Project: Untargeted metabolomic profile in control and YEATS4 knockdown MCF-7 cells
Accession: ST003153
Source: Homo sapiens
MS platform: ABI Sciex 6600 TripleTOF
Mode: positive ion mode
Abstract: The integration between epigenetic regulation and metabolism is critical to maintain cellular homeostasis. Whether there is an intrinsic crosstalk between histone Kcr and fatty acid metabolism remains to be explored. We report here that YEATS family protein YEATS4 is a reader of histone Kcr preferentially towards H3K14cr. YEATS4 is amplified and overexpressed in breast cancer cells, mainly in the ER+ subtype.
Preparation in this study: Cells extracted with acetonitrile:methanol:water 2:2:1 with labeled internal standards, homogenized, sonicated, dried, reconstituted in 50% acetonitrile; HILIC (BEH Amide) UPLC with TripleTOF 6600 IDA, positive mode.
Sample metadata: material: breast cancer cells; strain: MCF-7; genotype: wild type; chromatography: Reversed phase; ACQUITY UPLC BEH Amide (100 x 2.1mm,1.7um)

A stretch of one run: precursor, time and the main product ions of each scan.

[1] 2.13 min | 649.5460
#M/Z, abundance
48.935, 0.13
55.056, 0.13
76.033, 0.13
81.055, 0.13
89.064, 0.13
95.086, 0.13
101.856, 0.13
117.075, 0.13
119.087, 0.13
122.958, 0.13
143.086, 0.13
155.092, 0.13
181.170, 0.13
184.077, 0.65
185.085, 0.26
191.007, 0.13
196.063, 0.13
217.054, 0.13
246.279, 0.13
265.167, 0.13
278.787, 0.13
293.367, 0.13
302.805, 0.13
308.007, 0.13
364.674, 0.13
374.392, 0.13
389.772, 0.13
649.549, 1.00

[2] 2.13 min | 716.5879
#M/Z, abundance
184.083, 1.00
575.528, 0.49
716.584, 0.34

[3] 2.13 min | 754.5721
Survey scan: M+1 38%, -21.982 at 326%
#M/Z, abundance
184.081, 0.64
754.571, 1.00

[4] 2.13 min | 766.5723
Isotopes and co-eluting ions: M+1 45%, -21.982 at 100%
#M/Z, abundance
184.081, 0.12
339.303, 0.03
625.548, 1.00
754.567, 0.27
766.574, 0.12

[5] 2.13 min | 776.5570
#M/Z, abundance
184.079, 0.39
185.087, 0.05
339.298, 0.09
625.552, 1.00
635.521, 0.07
717.476, 0.04
766.574, 0.13

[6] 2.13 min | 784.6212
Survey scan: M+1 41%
#M/Z, abundance
184.081, 0.47
784.621, 1.00

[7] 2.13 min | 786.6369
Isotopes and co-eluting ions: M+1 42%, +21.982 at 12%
#M/Z, abundance
184.081, 0.61
784.621, 0.14
786.638, 1.00

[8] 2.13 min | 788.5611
#M/Z, abundance
184.081, 0.51
185.081, 0.07
786.634, 1.00

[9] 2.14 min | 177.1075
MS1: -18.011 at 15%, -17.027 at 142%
#M/Z, abundance
41.995, 0.05
42.978, 0.05
43.981, 0.05
46.034, 0.05
48.939, 0.05
56.987, 0.05
77.041, 0.17
91.057, 0.17
103.039, 0.06
104.048, 0.11
105.075, 0.11
115.056, 0.42
116.048, 0.06
117.066, 0.17
118.068, 0.17
118.840, 0.06
119.015, 0.06
120.087, 0.11
130.071, 0.23
131.079, 0.06
132.087, 1.00
134.110, 0.06
134.892, 0.06
140.053, 0.06
142.068, 0.55
145.036, 0.06
158.066, 0.06
160.083, 0.37

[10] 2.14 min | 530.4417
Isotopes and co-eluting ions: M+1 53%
#M/Z, abundance
47.040, 0.09
49.064, 0.09
60.080, 0.17
85.035, 0.09
91.058, 0.09
106.069, 0.09
109.095, 0.09
115.059, 0.09
117.059, 0.09
123.118, 0.09
132.083, 0.09
135.124, 0.09
137.141, 0.09
142.069, 0.09
160.078, 0.09
216.846, 0.09
229.147, 0.09
308.715, 0.09
312.207, 0.09
327.902, 0.09
379.193, 0.09
407.122, 0.07
407.411, 0.07
408.941, 0.07
430.837, 0.09
441.099, 0.09
461.157, 0.09
530.440, 1.00

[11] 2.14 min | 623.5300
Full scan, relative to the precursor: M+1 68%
#M/Z, abundance
55.055, 0.08
79.050, 0.08
81.073, 0.16
83.087, 0.16
93.074, 0.08
95.085, 0.08
109.105, 0.08
119.088, 0.08
129.079, 0.08
131.092, 0.08
133.103, 0.08
135.116, 0.08
147.122, 0.16
149.140, 0.16
150.117, 0.08
159.123, 0.16
173.103, 0.08
176.970, 0.08
184.079, 0.16
185.085, 0.16
264.739, 0.08
267.226, 0.08
313.285, 0.08
337.277, 0.08
339.301, 0.33
359.042, 0.08
530.431, 0.25
623.526, 1.00

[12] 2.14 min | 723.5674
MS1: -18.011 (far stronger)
#M/Z, abundance
144.815, 0.05
184.079, 1.00
185.083, 0.21
187.083, 0.05
188.092, 0.05
230.946, 0.05
243.962, 0.05
253.251, 0.05
275.174, 0.05
291.017, 0.05
333.068, 0.05
339.293, 0.05
360.281, 0.05
372.852, 0.05
407.959, 0.05
430.277, 0.05
439.362, 0.05
489.785, 0.05
491.325, 0.05
496.354, 0.05
497.375, 0.05
537.706, 0.05
539.911, 0.05
564.012, 0.05
623.533, 0.21
705.533, 0.05
721.332, 0.05
723.568, 0.94

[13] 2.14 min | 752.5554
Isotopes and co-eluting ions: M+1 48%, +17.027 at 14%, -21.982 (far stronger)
#M/Z, abundance
184.079, 0.58
569.476, 0.03
611.529, 0.07
693.475, 0.09
750.604, 0.03
752.553, 1.00

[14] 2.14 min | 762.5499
#M/Z, abundance
184.079, 1.00
185.083, 0.26
186.085, 0.12
621.509, 0.56
752.557, 0.24

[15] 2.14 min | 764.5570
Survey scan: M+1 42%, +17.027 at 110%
#M/Z, abundance
184.079, 0.04
621.513, 0.06
623.529, 1.00
762.622, 0.17
764.560, 0.06

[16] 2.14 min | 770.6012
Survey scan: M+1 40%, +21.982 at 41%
#M/Z, abundance
86.099, 0.05
184.081, 0.69
623.522, 0.60
629.573, 0.04
711.469, 0.06
758.599, 0.03
760.617, 0.03
764.572, 0.12
770.595, 1.00

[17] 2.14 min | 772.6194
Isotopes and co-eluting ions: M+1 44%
#M/Z, abundance
184.081, 0.68
770.584, 0.04
772.617, 1.00

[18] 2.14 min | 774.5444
#M/Z, abundance
184.081, 1.00
185.083, 0.10
186.087, 0.04
772.625, 0.66

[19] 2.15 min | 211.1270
#M/Z, abundance
44.053, 0.05
50.896, 0.05
57.932, 0.04
59.062, 0.05
60.091, 0.04
61.082, 0.04
73.935, 0.05
77.088, 0.05
80.052, 0.05
81.046, 1.00
82.029, 0.05
110.077, 0.05
122.079, 0.47
123.064, 0.10
124.083, 0.05
127.057, 0.05
139.102, 0.33
148.094, 0.05
149.087, 0.10
150.094, 0.05
151.065, 0.05
165.121, 0.25
169.086, 0.10
173.099, 0.05
193.783, 0.05
194.081, 0.05
196.097, 0.05
211.130, 0.20

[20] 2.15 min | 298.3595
#M/Z, abundance
41.039, 0.04
46.063, 0.08
61.013, 0.08
74.100, 0.12
75.035, 0.04
81.040, 0.04
85.103, 0.08
95.018, 0.04
97.030, 0.08
103.079, 0.04
105.071, 0.04
126.991, 0.04
136.065, 1.00
139.102, 0.08
151.119, 0.08
157.877, 0.04
164.965, 0.04
169.077, 0.04
194.067, 0.03
194.994, 0.03
195.228, 0.03
196.136, 0.03
196.914, 0.03
211.106, 0.04
220.084, 0.08
234.741, 0.04
257.227, 0.04
298.358, 0.66

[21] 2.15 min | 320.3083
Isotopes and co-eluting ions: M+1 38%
#M/Z, abundance
58.067, 0.21
65.962, 0.14
74.094, 0.07
91.058, 1.00
136.069, 0.14
147.068, 0.07
153.192, 0.07
155.958, 0.07
173.071, 0.07
199.135, 0.07
214.888, 0.06
218.943, 0.06
223.193, 0.06
225.038, 0.06
226.191, 0.06
227.022, 0.06
228.237, 0.36
229.145, 0.06
229.930, 0.06
232.177, 0.06
236.128, 0.06
236.273, 0.06
238.792, 0.06
239.246, 0.06
272.302, 0.07
281.721, 0.07
298.358, 0.29
320.304, 0.69

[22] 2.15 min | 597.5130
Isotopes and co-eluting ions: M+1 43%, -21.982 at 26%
#M/Z, abundance
68.084, 0.08
69.071, 0.08
79.052, 0.08
81.073, 0.08
85.100, 0.08
91.062, 0.08
93.080, 0.08
95.088, 0.22
97.078, 0.08
105.066, 0.08
107.089, 0.08
109.109, 0.08
131.090, 0.08
133.108, 0.15
157.105, 0.15
165.130, 0.15
171.119, 0.08
173.101, 0.08
175.156, 0.08
193.152, 0.08
199.125, 0.08
203.183, 0.15
228.237, 0.08
237.215, 0.08
239.211, 0.08
269.242, 0.08
311.276, 0.38
597.521, 1.00

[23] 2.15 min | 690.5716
#M/Z, abundance
125.002, 0.05
184.079, 1.00
549.511, 0.16
597.518, 0.05

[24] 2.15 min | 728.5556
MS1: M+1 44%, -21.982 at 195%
#M/Z, abundance
184.079, 1.00
728.552, 0.76

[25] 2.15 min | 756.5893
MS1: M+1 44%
#M/Z, abundance
184.081, 0.73
756.588, 1.00

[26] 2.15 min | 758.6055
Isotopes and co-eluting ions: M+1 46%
#M/Z, abundance
184.081, 1.00
758.603, 1.00

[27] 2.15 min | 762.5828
#M/Z, abundance
184.081, 0.48
621.509, 0.04
758.607, 1.00

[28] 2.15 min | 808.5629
#M/Z, abundance
86.099, 0.03
184.081, 1.00
185.087, 0.06
186.085, 0.03
262.066, 0.04
621.513, 0.23
749.534, 0.04
762.626, 0.61

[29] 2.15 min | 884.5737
#M/Z, abundance
122.003, 0.03
184.081, 0.17
185.074, 0.07
223.031, 0.03
262.059, 0.07
356.678, 0.03
367.776, 0.03
391.277, 0.03
412.673, 0.03
515.458, 0.03
516.703, 0.07
552.513, 0.03
579.389, 0.03
584.674, 0.03
625.531, 0.07
675.646, 0.03
744.571, 0.03
749.553, 0.07
786.618, 0.03
808.618, 1.00
816.197, 0.03
855.784, 0.03
867.583, 0.03
880.692, 0.03

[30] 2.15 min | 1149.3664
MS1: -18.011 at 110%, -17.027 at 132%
#M/Z, abundance
192.783, 0.33
215.177, 0.33
244.905, 0.33
285.247, 0.33
327.345, 0.33
389.059, 0.33
418.035, 0.33
482.589, 0.33
532.225, 0.33
574.373, 0.33
593.184, 0.29
594.475, 0.29
596.776, 0.29
597.054, 0.29
599.044, 0.29
599.571, 0.29
709.742, 0.33
731.605, 0.33
733.046, 0.33
759.490, 0.33
760.629, 0.67
829.589, 0.33
855.003, 0.33
862.214, 0.33
884.625, 1.00
930.868, 0.33
1012.669, 0.33
1145.451, 0.33

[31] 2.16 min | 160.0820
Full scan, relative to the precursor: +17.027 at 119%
#M/Z, abundance
41.036, 0.43
44.022, 0.43
46.065, 0.43
55.027, 0.43
57.013, 0.43
61.919, 0.43
67.041, 0.43
68.051, 0.43
69.014, 0.50
70.032, 0.50
70.969, 0.43
71.954, 0.43
73.018, 0.43
74.008, 0.43
76.040, 0.43
77.914, 0.50
79.051, 0.43
80.910, 0.43
86.006, 0.50
104.052, 0.50
106.071, 1.00
116.051, 0.50
117.062, 1.00
130.074, 1.00
131.071, 0.50
132.045, 0.50
133.082, 0.50
142.064, 0.50

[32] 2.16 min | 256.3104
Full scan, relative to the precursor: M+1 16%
#M/Z, abundance
57.071, 1.00
60.085, 1.00
71.053, 0.33
89.062, 0.67
123.086, 0.33
133.087, 0.33
150.062, 0.29
152.905, 0.29
154.081, 0.29
155.019, 0.29
158.197, 0.29
159.096, 0.29
161.889, 0.29
163.012, 0.29
165.138, 0.29
168.114, 0.29
174.023, 0.29
176.852, 0.29
178.959, 0.29
179.978, 0.29
180.980, 0.29
183.096, 0.29
184.054, 0.29
185.841, 0.29
193.867, 0.33
196.252, 0.33
215.799, 0.33
224.800, 0.33

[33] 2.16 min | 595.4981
#M/Z, abundance
67.055, 0.20
93.073, 0.20
95.086, 0.20
117.071, 0.20
121.103, 0.20
135.124, 0.20
145.100, 0.20
185.070, 0.20
194.100, 0.20
201.173, 0.20
218.993, 0.20
219.215, 0.20
226.878, 0.20
256.308, 0.40
304.794, 0.20
309.243, 0.20
311.281, 0.40
350.405, 0.17
351.774, 0.17
352.325, 0.17
354.778, 0.17
355.124, 0.17
361.784, 0.17
367.293, 0.20
407.913, 0.20
452.437, 0.20
540.864, 0.20
595.503, 1.00

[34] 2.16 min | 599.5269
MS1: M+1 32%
#M/Z, abundance
57.071, 0.20
61.899, 0.20
91.057, 0.20
109.109, 0.40
123.092, 0.20
161.132, 0.20
203.183, 0.20
208.127, 0.20
239.842, 0.40
311.278, 0.40
312.266, 0.20
313.290, 0.60
314.291, 0.40
315.288, 0.20
316.860, 0.20
364.293, 0.17
409.734, 0.17
434.289, 0.17
436.201, 0.17
437.120, 0.17
437.834, 0.17
438.249, 0.17
471.505, 0.20
485.709, 0.20
550.104, 0.20
554.867, 0.20
595.475, 0.40
599.536, 1.00

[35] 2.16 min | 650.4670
#M/Z, abundance
184.079, 1.00
185.083, 0.04
650.463, 0.40

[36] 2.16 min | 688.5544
#M/Z, abundance
44.033, 0.04
153.850, 0.04
184.079, 0.56
191.869, 0.04
200.239, 0.04
254.280, 0.04
271.966, 0.04
278.728, 0.04
311.281, 0.04
387.835, 0.04
401.875, 0.04
417.049, 0.04
422.708, 0.04
428.696, 0.04
460.447, 0.04
466.429, 0.04
476.299, 0.04
488.398, 0.03
491.883, 0.03
493.580, 0.03
503.019, 0.04
508.512, 0.04
522.315, 0.04
547.490, 1.00
558.372, 0.04
650.463, 0.18
675.912, 0.04
688.550, 0.20

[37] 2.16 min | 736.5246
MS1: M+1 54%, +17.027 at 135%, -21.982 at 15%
#M/Z, abundance
184.077, 0.21
185.081, 0.10
186.085, 0.05
311.268, 0.08
595.496, 1.00

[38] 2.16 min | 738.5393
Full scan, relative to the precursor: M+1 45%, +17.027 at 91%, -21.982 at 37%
#M/Z, abundance
311.271, 0.04
595.499, 0.08
597.511, 1.00
738.543, 0.05

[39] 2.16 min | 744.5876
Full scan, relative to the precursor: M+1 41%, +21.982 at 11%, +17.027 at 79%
#M/Z, abundance
184.079, 1.00
603.565, 0.05
744.590, 0.92

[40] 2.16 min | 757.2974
#M/Z, abundance
184.079, 1.00
185.083, 0.10
744.593, 0.49

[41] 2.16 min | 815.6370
#M/Z, abundance
184.079, 0.32
185.081, 0.09
755.586, 0.03
756.583, 0.07
757.589, 1.00
758.614, 0.03
781.592, 0.03

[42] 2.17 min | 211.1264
#M/Z, abundance
59.060, 0.04
81.048, 1.00
107.065, 0.09
110.077, 0.04
122.074, 0.49
123.081, 0.04
139.102, 0.31
149.089, 0.04
165.119, 0.22
169.077, 0.07

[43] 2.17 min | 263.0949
#M/Z, abundance
46.938, 0.04
57.986, 0.04
58.996, 0.08
81.049, 0.13
86.006, 0.96
86.986, 0.04
90.046, 0.04
91.054, 0.04
100.022, 0.17
105.007, 0.04
107.090, 0.04
111.048, 0.04
115.057, 0.04
118.066, 0.13
122.077, 0.04
123.083, 0.04
129.063, 0.04
130.069, 0.26
132.017, 1.00
139.100, 0.08
143.079, 0.08
144.081, 0.17
158.089, 0.33
159.098, 0.17
173.038, 0.13
174.040, 0.74
176.057, 0.29
202.071, 0.08

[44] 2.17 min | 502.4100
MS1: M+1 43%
#M/Z, abundance
49.966, 0.08
60.084, 0.08
67.037, 0.08
68.980, 0.08
74.091, 0.08
81.074, 0.24
85.033, 0.16
95.077, 0.08
105.007, 0.08
121.112, 0.08
123.123, 0.08
130.066, 0.08
132.017, 0.24
135.108, 0.08
149.104, 0.08
158.073, 0.08
161.141, 0.08
174.043, 0.24
207.040, 0.08
225.103, 0.08
251.977, 0.08
291.230, 0.08
313.287, 0.16
321.233, 0.08
324.219, 0.08
336.237, 0.08
342.383, 0.08
502.411, 1.00

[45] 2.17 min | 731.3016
#M/Z, abundance
184.081, 1.00
185.083, 0.07

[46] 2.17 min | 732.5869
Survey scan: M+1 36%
#M/Z, abundance
184.081, 1.00
732.585, 0.74

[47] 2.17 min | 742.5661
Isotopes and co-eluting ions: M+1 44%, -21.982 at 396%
#M/Z, abundance
184.081, 0.52
601.547, 0.04
732.585, 1.00

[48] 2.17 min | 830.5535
#M/Z, abundance
164.202, 0.04
184.077, 0.48
191.217, 0.04
204.068, 0.08
233.043, 0.04
235.797, 0.04
251.776, 0.04
308.285, 0.04
321.293, 0.04
325.318, 0.04
344.247, 0.08
347.834, 0.04
456.055, 0.04
478.298, 0.04
480.325, 0.08
502.342, 0.04
513.261, 0.04
532.296, 0.04
540.224, 0.04
559.439, 0.04
601.547, 1.00
683.437, 0.15
732.597, 0.22
742.551, 0.45
752.560, 0.08
754.578, 0.08
786.519, 0.11
812.635, 0.08

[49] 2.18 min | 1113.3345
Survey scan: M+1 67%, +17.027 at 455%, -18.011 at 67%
#M/Z, abundance
179.801, 0.25
184.087, 0.25
197.818, 0.25
203.117, 0.25
219.894, 0.25
243.109, 0.50
270.175, 0.25
386.941, 0.25
389.045, 0.25
398.718, 0.25
402.123, 0.25
489.433, 0.25
516.712, 0.25
531.463, 0.25
545.345, 0.25
549.521, 0.50
553.247, 0.25
691.005, 0.25
732.593, 0.50
740.553, 1.00
741.555, 0.75
742.559, 0.50
753.571, 0.50
754.586, 1.00
812.587, 0.50
830.569, 0.75
1057.473, 0.50
1113.321, 1.00

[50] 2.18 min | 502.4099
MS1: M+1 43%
#M/Z, abundance
44.056, 0.04
57.072, 0.13
60.084, 0.08
62.064, 0.04
67.056, 0.04
69.074, 0.08
71.088, 0.13
81.074, 0.08
85.035, 0.13
93.074, 0.08
95.096, 0.04
107.090, 0.04
119.090, 0.04
121.104, 0.08
123.090, 0.04
133.092, 0.04
135.090, 0.04
154.152, 0.04
161.130, 0.04
175.158, 0.04
187.154, 0.04
212.251, 0.13
218.828, 0.04
229.119, 0.04
230.263, 0.47
313.290, 0.08
347.082, 0.04
502.405, 1.00

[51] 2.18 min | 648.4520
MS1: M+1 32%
#M/Z, abundance
77.110, 0.04
86.097, 0.04
184.077, 1.00
279.346, 0.09
311.273, 0.04
351.321, 0.04
389.278, 0.04
393.435, 0.04
393.886, 0.04
395.992, 0.04
411.369, 0.04
459.215, 0.04
463.099, 0.04
466.757, 0.04
467.106, 0.04
470.840, 0.04
475.950, 0.04
476.333, 0.04
477.859, 0.04
478.292, 0.04
485.570, 0.04
502.415, 0.13
505.462, 0.04
516.923, 0.04
568.688, 0.04
572.733, 0.04
575.083, 0.04
648.447, 0.69
